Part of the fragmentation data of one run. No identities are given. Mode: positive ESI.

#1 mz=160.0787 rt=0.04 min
strong (>30%): 113.9635
medium (5-30%): 56.9424 72.9370 75.0260 92.0524 97.9686 118.0317 127.9792 141.9584
weak (<5%): 74.0418 74.9526 90.9476 101.0596 114.9651 117.0695 118.9423 131.0488 131.9743 133.0645 136.0421

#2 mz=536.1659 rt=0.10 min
strong (>30%): 149.0447 281.0506 299.0611
medium (5-30%): 73.0467 79.8956 167.0566 221.0843 239.0951 282.0523 324.9341 370.3893 400.3412
weak (<5%): 61.9411

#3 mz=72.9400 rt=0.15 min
strong (>30%): 50.9475 51.4007 55.0544 59.4296 59.9624

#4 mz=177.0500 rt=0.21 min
strong (>30%): 113.9635 149.0231
medium (5-30%): 72.9371 75.0260 96.9608 97.9686 114.9838 118.0318 128.9506 130.9787 132.9944 141.9584 150.0267
weak (<5%): 90.9479 106.9919 112.9684 117.9344 130.9664 135.9268 135.9450 158.9737 159.9456

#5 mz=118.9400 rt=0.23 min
strong (>30%): 91.0540 113.9634
medium (5-30%): 56.9424 56.9650 67.0121 72.9370 74.9524 75.0259 77.0050 88.0039 90.9474 102.0127 115.9637
weak (<5%): 58.0653 61.0073 76.0171 77.0227 78.9977 87.0039 92.0523 97.0083 118.9424

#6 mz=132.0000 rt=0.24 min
strong (>30%): 72.9370 113.9635
medium (5-30%): 75.0259 78.9988 88.0041 89.0018 90.9476 115.9639 117.9593
weak (<5%): 73.0647 73.9373 79.9966 83.9967 86.9526 87.0041 87.0441 95.0119 98.9611 100.9567 105.0697 114.9657 127.9790

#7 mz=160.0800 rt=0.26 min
strong (>30%): 113.9635
medium (5-30%): 56.9424 72.9370 97.9686 127.9791 141.9584
weak (<5%): 74.9527 75.0259 90.9476 92.0524 114.9662 118.0317 118.9425 131.9740 133.0643

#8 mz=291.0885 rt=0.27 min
strong (>30%): 157.0833
medium (5-30%): 84.9595 115.9592 168.1097 185.0262 203.0360 208.9127 226.9238 245.0838 249.8864 263.0945
weak (<5%): 50.9246 86.9780 110.0211 130.0863 146.9734 212.8881 239.0113

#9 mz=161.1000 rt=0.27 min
strong (>30%): 84.9596 113.9636
medium (5-30%): 56.9424 72.9371 75.0260 92.0525 97.9687 99.9692 114.9659 118.0318 127.9793 131.0490 133.0647 141.9584
weak (<5%): 98.9615 98.9714 101.0596 103.0539 115.9623 117.9795 125.9862 142.9602

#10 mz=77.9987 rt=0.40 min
strong (>30%): 63.9978
medium (5-30%): 56.9650 61.0108
weak (<5%): 50.4744 50.5007 51.1965 57.9995 58.0067 67.5460

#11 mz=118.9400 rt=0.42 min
strong (>30%): 56.9425 72.9370 91.0540 113.9635 115.9640
medium (5-30%): 56.9650 74.9528 75.0259 77.9986 88.0041 90.9475 100.9565 102.0132 118.9425
weak (<5%): 58.0068 59.0491 67.0121 76.0174 78.9983 87.0037 92.0526 109.9695

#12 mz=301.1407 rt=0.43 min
strong (>30%): 190.8724 208.8827 218.8669 236.8771
medium (5-30%): 54.0240 96.0506 113.9635 137.0139 191.2305 217.9896 219.8660 221.2357

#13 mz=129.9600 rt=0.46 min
strong (>30%): 113.9635
medium (5-30%): 70.9418 72.9371 75.0260 77.9987 84.0807 87.0039 111.9682 127.9791
weak (<5%): 68.9934 69.0698 71.0491 71.9402 73.0647 82.9963 83.0854 84.0442 88.0755 88.1119 88.9319 89.0595 112.9664

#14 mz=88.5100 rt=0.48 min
strong (>30%): 61.0286
medium (5-30%): 56.9649 70.0650

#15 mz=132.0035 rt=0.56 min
strong (>30%): 72.9370 113.9636
medium (5-30%): 88.0042 90.9475 115.9639 117.9594
weak (<5%): 56.9424 73.0647 73.9375 75.0260 78.9989 79.9965 86.9526 87.0439 89.0018 104.9632 105.0697 114.9662 127.9790

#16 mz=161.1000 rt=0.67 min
strong (>30%): 113.9636
medium (5-30%): 56.9424 72.9371 75.0260 84.9596 92.0524 97.9687 98.9613 99.9690 114.9653 117.9796 118.0317 127.9795 131.0490 133.0647 141.9584
weak (<5%): 98.9714 103.0541 115.9621 117.0694 125.9863 142.9610

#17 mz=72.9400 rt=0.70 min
strong (>30%): 55.0543 56.4660 59.0333 67.5382 72.9370

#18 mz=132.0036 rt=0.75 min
strong (>30%): 72.9370 113.9635
medium (5-30%): 78.9988 88.0041 90.9476 115.9639 117.9593
weak (<5%): 73.0647 73.9374 75.0260 79.9965 83.9967 86.9526 87.0441 89.0018 91.0542 98.9613 105.0697 114.9654 127.9793

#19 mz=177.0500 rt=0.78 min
strong (>30%): 113.9635 149.0231
medium (5-30%): 72.9370 96.9608 97.9686 114.9714 114.9839 117.9346 128.9505 130.9787 132.9944 135.9453 141.9584 150.0265
weak (<5%): 55.9346 56.9423 75.0260 90.9474 118.0317 158.9610 158.9737 159.9457

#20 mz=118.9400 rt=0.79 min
strong (>30%): 91.0541 113.9635 115.9639
medium (5-30%): 56.9424 56.9648 60.9864 72.9370 74.9526 75.0258 88.0039 90.9475 102.0128 118.9428
weak (<5%): 58.0652 67.0123 76.0252 76.9326 77.0053 77.0227 78.9984 92.0574 98.9611

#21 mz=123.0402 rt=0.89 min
strong (>30%): 56.9650 61.0074 70.0125 79.0177 82.0136
medium (5-30%): 68.9821 77.0203 86.9926
weak (<5%): 69.9828 70.9804 71.0105 79.0542 81.0697 83.0143 86.0255 87.9932 88.0230 100.0240 101.0082 105.0031 123.0436

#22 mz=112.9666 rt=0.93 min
strong (>30%): 71.9401 72.9370
medium (5-30%): 56.9649 60.9577 61.0072 63.0036 72.0089 84.9594 112.9666
weak (<5%): 67.0541 67.0573 68.0493 70.0123 73.0118 79.0542 79.9962 81.0141 82.0132 83.0143 84.0110 85.9555 98.0206

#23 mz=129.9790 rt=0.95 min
strong (>30%): 70.9796 71.9401 84.0112 112.0060 112.9665
medium (5-30%): 56.9649 69.9828 71.9517 82.0135 83.0142 84.0808 84.9595 87.9932 88.9524 88.9900 102.0217 111.0093 113.9635
weak (<5%): 68.9819 75.0259 101.0251 111.9682

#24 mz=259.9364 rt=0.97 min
strong (>30%): 84.9595 173.0483 191.0587 199.9410 200.9369 217.9515 218.9477 219.0536
medium (5-30%): 84.9958 129.0221 147.0327 172.9421 198.9399 216.9510 232.9640 236.9581
weak (<5%): 56.9649 84.0091 171.9465 190.9521 218.9107 235.9612

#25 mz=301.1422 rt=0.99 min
strong (>30%): 84.9597 214.9172 218.9101 231.0199
medium (5-30%): 162.9199 172.9783 186.9225 190.9149 196.8917 198.8896 198.9407 200.9378 213.0090 214.9716 216.9510 218.9454 219.8650 219.8984 232.0206 232.9268 233.0180 236.9209

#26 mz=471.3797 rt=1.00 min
strong (>30%): 214.9170
medium (5-30%): 84.9595 186.9224 198.9400 216.9499 229.8924 232.9266 247.9028 287.8834 344.8759
weak (<5%): 158.9282 200.9377 201.8985 215.9203 218.9472 230.8920 231.9241 256.9315 272.9056 288.8834 328.8965 362.8868

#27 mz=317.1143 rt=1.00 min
strong (>30%): 84.9596 198.9399 200.9725 214.9172 216.9503
medium (5-30%): 88.9524 170.9449 186.9230 188.9559 190.8963 201.8978 205.8916 228.9869 229.1119 229.8928 229.9464 230.8904 232.9282 233.8870 234.8855 246.9979 275.1175

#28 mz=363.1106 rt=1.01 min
strong (>30%): 214.9172
medium (5-30%): 84.9596 186.9227 198.9397 216.9502 232.9278 289.9864
weak (<5%): 158.9278 188.9182 199.9415 200.9373 200.9725 201.8975 217.9513 218.9116 218.9821 229.8933 231.9255 247.9033 279.0541 304.9254 317.9837

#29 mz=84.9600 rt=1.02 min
strong (>30%): 56.9650 84.9596
weak (<5%): 82.0136

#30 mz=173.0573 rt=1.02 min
strong (>30%): 84.9596 110.0086
medium (5-30%): 82.0137 128.0191
weak (<5%): 66.0189 68.9821 71.9402 71.9518 85.9629 86.9927 100.0242 112.0061 112.9666 113.0093 114.9875 125.9863 131.0189 132.0034 132.9026 132.9982 133.0161 142.0350

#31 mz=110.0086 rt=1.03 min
strong (>30%): 56.9650 61.0075 70.0126 79.0178
medium (5-30%): 71.9403
weak (<5%): 70.9804 72.9371 77.0203 86.0256 87.0038 87.0422 88.0231

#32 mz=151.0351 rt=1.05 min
strong (>30%): 68.9821 82.0137 110.0085
medium (5-30%): 66.0190 83.0142 86.9926 111.0094 114.9875 128.0190
weak (<5%): 68.9518 69.9827 73.0645 88.0756 100.0242 115.9889 129.0201 132.1019 132.9980 142.0350

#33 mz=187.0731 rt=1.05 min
strong (>30%): 84.9596 145.0344
medium (5-30%): 85.9630 86.9557 86.9639 96.9717 99.9349 100.9567 101.9645 112.9667 113.9636 116.9515 117.9594 119.9750 124.0241 127.0240 140.9614 145.9543 146.0360 146.9964 147.0326 147.0494

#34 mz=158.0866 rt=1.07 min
strong (>30%): 96.9717 99.9350 112.9666 140.9614
medium (5-30%): 55.9455 56.9650 71.9401 117.9455
weak (<5%): 54.9377 70.9803 84.9597 90.9764 97.9913 98.9752 106.9919 111.9682 112.0060 126.9823 128.9507 131.9612 158.0855

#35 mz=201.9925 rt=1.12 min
strong (>30%): 84.9596 130.0077 161.0117
medium (5-30%): 60.9865 78.9969 102.0130 113.9633 115.0064 141.9581 143.0313 175.0815
weak (<5%): 56.9648 85.0131 97.9690 99.9691 101.9499 117.9796 120.0239 143.9586 144.0240 148.0187 157.0715

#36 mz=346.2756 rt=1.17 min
strong (>30%): 75.0260 286.2194
medium (5-30%): 93.0363 117.0723 124.9222 242.2307 304.2302
weak (<5%): 89.9639 96.0448 230.2128 236.2159

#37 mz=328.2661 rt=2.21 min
strong (>30%): 75.0259 98.9840
medium (5-30%): 103.0753 153.0184 286.2201
weak (<5%): 69.0333 80.1001 80.1047 85.0647 93.0361 100.0183 113.0596 117.0731 121.9323 137.0589 167.0694 167.0834 192.8965

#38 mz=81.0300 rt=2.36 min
strong (>30%): 53.0389 79.0541 81.0334
medium (5-30%): 65.9935

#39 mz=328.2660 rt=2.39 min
strong (>30%): 75.0260 98.9841
medium (5-30%): 117.0731 286.2197
weak (<5%): 85.0284 93.0364 109.0288 125.9452 137.0601 153.0181 164.1668 249.9459

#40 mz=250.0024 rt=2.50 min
strong (>30%): 161.0958
medium (5-30%): 118.0775 120.0569 149.0230 160.1242 162.0995 176.1195 197.0447
weak (<5%): 59.0491 119.0809 123.0440 133.0645 133.1011 151.0386 153.0184 155.0707 156.1055 163.0754 165.0555 169.0493 179.0701

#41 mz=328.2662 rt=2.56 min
strong (>30%): 75.0259 98.9840
medium (5-30%): 117.0728 153.0181 192.1029 286.2187
weak (<5%): 77.0831 93.9796 167.0347 265.0866 291.0680 297.9984 317.3742

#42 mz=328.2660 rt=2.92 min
strong (>30%): 75.0260 98.9841
medium (5-30%): 117.0728 153.0184 167.0340 286.2194
weak (<5%): 61.0221 91.1100 93.0362 115.9454 137.0595 167.0705 176.8857 197.0251 210.1986 304.2317

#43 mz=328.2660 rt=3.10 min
strong (>30%): 75.0260 98.9840
medium (5-30%): 117.0730 153.0182 167.0346 286.2193
weak (<5%): 69.0334 89.0418 167.0698 176.8551 196.1890 200.8619 245.0817

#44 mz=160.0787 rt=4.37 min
strong (>30%): 113.9635
medium (5-30%): 56.9425 72.9371 75.0260 92.0525 97.9687 118.0317 127.9790 131.0489 133.0646 141.9584
weak (<5%): 74.0420 90.9474 93.0366 95.0853 101.0596 103.0540 105.0700 114.9653 117.0700 131.9745 136.0419

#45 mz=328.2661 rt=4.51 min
strong (>30%): 75.0260 98.9841
medium (5-30%): 93.0366 117.0732 286.2207 304.2303
weak (<5%): 62.9221 137.0593 153.0180 155.1073 184.9748 189.0693 222.0718 251.2338 279.7789

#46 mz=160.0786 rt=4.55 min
strong (>30%): 113.9635
medium (5-30%): 56.9424 72.9370 75.0259 92.0524 97.9686 118.0317 127.9790 131.0489 133.0646 141.9584
weak (<5%): 74.0419 95.0853 101.0593 103.0541 105.0698 114.9657 115.0542 117.0694 131.9741 136.0421 160.0778

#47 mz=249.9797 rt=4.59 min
strong (>30%): 161.0958
medium (5-30%): 118.0776 149.0232 160.1245 162.0990 176.1193
weak (<5%): 90.0467 113.9633 117.0699 119.0805 120.0570 133.0645 133.1004 150.0681 177.1234 245.9921

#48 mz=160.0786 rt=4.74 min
strong (>30%): 113.9635
medium (5-30%): 56.9424 72.9370 75.0260 92.0525 97.9687 118.0317 127.9792 133.0646 141.9585
weak (<5%): 74.0419 74.9525 90.9474 93.0365 95.0853 101.0596 103.0542 105.0697 114.9662 117.0694 131.0491 136.0420

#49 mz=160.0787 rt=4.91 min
strong (>30%): 113.9635
medium (5-30%): 56.9424 72.9370 75.0260 92.0524 97.9686 118.0316 127.9791 133.0645 136.0422 141.9584
weak (<5%): 74.0420 90.9473 93.0363 95.0854 101.0594 103.0541 105.0697 114.9648 117.0707 131.0486 131.9738

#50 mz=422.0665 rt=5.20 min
strong (>30%): 153.0179
medium (5-30%): 147.0441 171.0291 211.0595
weak (<5%): 80.0683 85.0284 85.0632 116.0762 123.0435 127.0388 137.0596 154.0506 183.0644 297.0602

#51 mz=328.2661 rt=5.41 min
strong (>30%): 75.0261 98.9841
medium (5-30%): 93.0367 117.0734 153.0182 286.2189
weak (<5%): 54.0699 88.9145 89.0417 90.0008 108.0134 109.1434 130.1421 176.0320 205.0489

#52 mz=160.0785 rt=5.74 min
strong (>30%): 113.9636
medium (5-30%): 56.9425 72.9371 75.0260 92.0525 97.9687 118.0317 127.9792 133.0646 141.9585
weak (<5%): 74.0420 74.9526 90.9475 93.0365 101.0594 103.0539 105.0697 114.9657 117.0710 131.0489 131.9742 136.0423

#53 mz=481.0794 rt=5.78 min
strong (>30%): 137.0595 167.0701
medium (5-30%): 100.1119 101.1156 180.0779 181.0496 223.0051 236.0125 402.0369
weak (<5%): 65.0413 74.9777 80.0402 91.1145 110.1339 200.9177 224.9840

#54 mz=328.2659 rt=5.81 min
strong (>30%): 75.0259 98.9839
medium (5-30%): 117.0730 286.2205
weak (<5%): 62.8871 63.9706 80.9374 93.0366 133.0646 157.0829 190.8697 233.0362 266.9088 269.9943 286.9611

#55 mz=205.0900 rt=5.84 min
strong (>30%): 149.0231
medium (5-30%): 96.9608 105.0699 128.9506 135.0437 145.0287 145.9295 149.0593 163.9400 177.0542
weak (<5%): 57.0700 69.0333 73.9448 87.0438 105.9348 113.9634 135.9454 141.9588 145.0640 145.9545 150.0266 173.0233

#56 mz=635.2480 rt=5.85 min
strong (>30%): 137.0595 167.0699
medium (5-30%): 138.0632 163.0751
weak (<5%): 118.1424 118.8780 131.0491 135.0444 151.0395 168.0753 190.1250 190.8911 191.2382 197.0800 207.0646 289.1053 416.4839 471.3590

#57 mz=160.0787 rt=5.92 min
strong (>30%): 113.9636 118.0317
medium (5-30%): 56.9425 72.9371 75.0260 92.0525 97.9687 127.9792 131.0490 133.0646 136.0423 141.9586
weak (<5%): 74.0420 90.9477 99.0439 101.0595 103.0542 105.0700 114.9653 117.0711 127.0388 131.9741

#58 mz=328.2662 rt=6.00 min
strong (>30%): 75.0260 98.9840
medium (5-30%): 93.0367 286.2207
weak (<5%): 117.0728 137.0592 291.6927

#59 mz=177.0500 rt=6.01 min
strong (>30%): 149.0232
medium (5-30%): 75.0260 96.9609 113.9636 117.9346 118.0317 128.9506 150.0266
weak (<5%): 55.9344 59.0492 72.9368 97.9685 107.9500 114.9714 130.9786 131.0852 135.9452 141.9352 141.9584 158.9613 159.0802 159.9460

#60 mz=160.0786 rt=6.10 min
strong (>30%): 113.9636 118.0317
medium (5-30%): 56.9424 72.9371 74.0419 75.0260 92.0525 97.9687 127.9793 133.0647 136.0424 141.9585
weak (<5%): 74.9527 90.9475 93.0367 95.0855 101.0596 103.0540 114.9654 117.0706 131.0488 131.9741

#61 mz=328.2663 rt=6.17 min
strong (>30%): 75.0260 98.9840
medium (5-30%): 117.0727 286.2193 304.2296
weak (<5%): 57.0333 80.0553 80.0688 93.0365 137.0598 153.0188 163.0760 184.8034 222.0516 246.8625

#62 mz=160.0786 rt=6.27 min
strong (>30%): 113.9636
medium (5-30%): 56.9425 72.9371 75.0260 92.0525 97.9687 118.0318 127.9791 131.0492 133.0647 136.0423 141.9585
weak (<5%): 69.0701 74.0419 95.0852 101.0595 103.0542 105.0698 114.9658 117.0703 125.0597 131.9744

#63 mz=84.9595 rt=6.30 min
strong (>30%): 56.9648 57.0335 58.0759 67.0542 77.9597

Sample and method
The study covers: Bacteria, Fungi
Mass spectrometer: Q Exactive Plus
Preparation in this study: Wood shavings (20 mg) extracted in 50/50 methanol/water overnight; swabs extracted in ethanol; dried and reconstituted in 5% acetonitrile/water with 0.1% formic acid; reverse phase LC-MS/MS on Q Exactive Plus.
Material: wood shavings extract
Extract: 50% methanol soak
Method: reverse phase LC-MS/MS, Q Exactive Plus
Title: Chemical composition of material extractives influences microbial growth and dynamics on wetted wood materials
